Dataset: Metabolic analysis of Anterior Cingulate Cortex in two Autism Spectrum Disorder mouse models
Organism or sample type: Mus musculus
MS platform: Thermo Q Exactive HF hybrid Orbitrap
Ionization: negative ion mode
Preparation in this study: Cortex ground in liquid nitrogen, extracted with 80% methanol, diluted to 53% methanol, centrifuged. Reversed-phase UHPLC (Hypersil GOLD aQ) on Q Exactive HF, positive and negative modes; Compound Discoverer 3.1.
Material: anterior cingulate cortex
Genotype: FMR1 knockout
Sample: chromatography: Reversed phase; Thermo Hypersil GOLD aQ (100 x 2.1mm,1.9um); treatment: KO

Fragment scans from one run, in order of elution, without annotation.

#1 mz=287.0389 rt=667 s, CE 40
Major, >20%: 287.0397, 142.9249, 222.9509, 140.0172, 203.1279

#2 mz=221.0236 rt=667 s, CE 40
Major, >20%: 221.0235
Minor, <20%: 89.0024, 177.9670, 59.0138, 217.2278, 51.0642

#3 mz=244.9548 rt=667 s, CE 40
Major, >20%: 142.9253, 244.9557
Minor, <20%: 143.9254, 214.9443, 234.1373

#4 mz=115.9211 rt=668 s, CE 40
Major, >20%: 115.9210, 99.9261
Minor, <20%: 100.9262, 99.9465

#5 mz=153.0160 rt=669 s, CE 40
Major, >20%: 133.0097
Minor, <20%: 153.0162, 126.5349, 67.8718, 85.1058

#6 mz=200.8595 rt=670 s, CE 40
Major, >20%: 99.9261, 200.8597
Minor, <20%: 100.9261, 59.0140, 99.9469

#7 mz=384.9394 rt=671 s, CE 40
Major, >20%: 59.0140, 253.8012, 169.6865, 108.7052

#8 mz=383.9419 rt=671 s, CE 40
Major, >20%: 59.0140, 182.4787, 92.4757, 114.1794, 122.2258, 356.0268, 157.3083, 214.2395, 126.1979

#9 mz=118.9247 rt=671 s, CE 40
Major, >20%: 118.9247
Minor, <20%: 101.9242, 99.9262, 101.9310, 102.9303

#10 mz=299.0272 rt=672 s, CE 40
Major, >20%: 199.8518, 299.0273, 282.9971, 208.2132, 164.8889

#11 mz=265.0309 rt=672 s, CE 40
Major, >20%: 133.0094, 265.0322, 131.0140, 142.9249, 221.0229
Minor, <20%: 240.0913, 202.0897, 222.1067, 188.1649

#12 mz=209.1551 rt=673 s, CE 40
Major, >20%: 178.9111, 209.1551
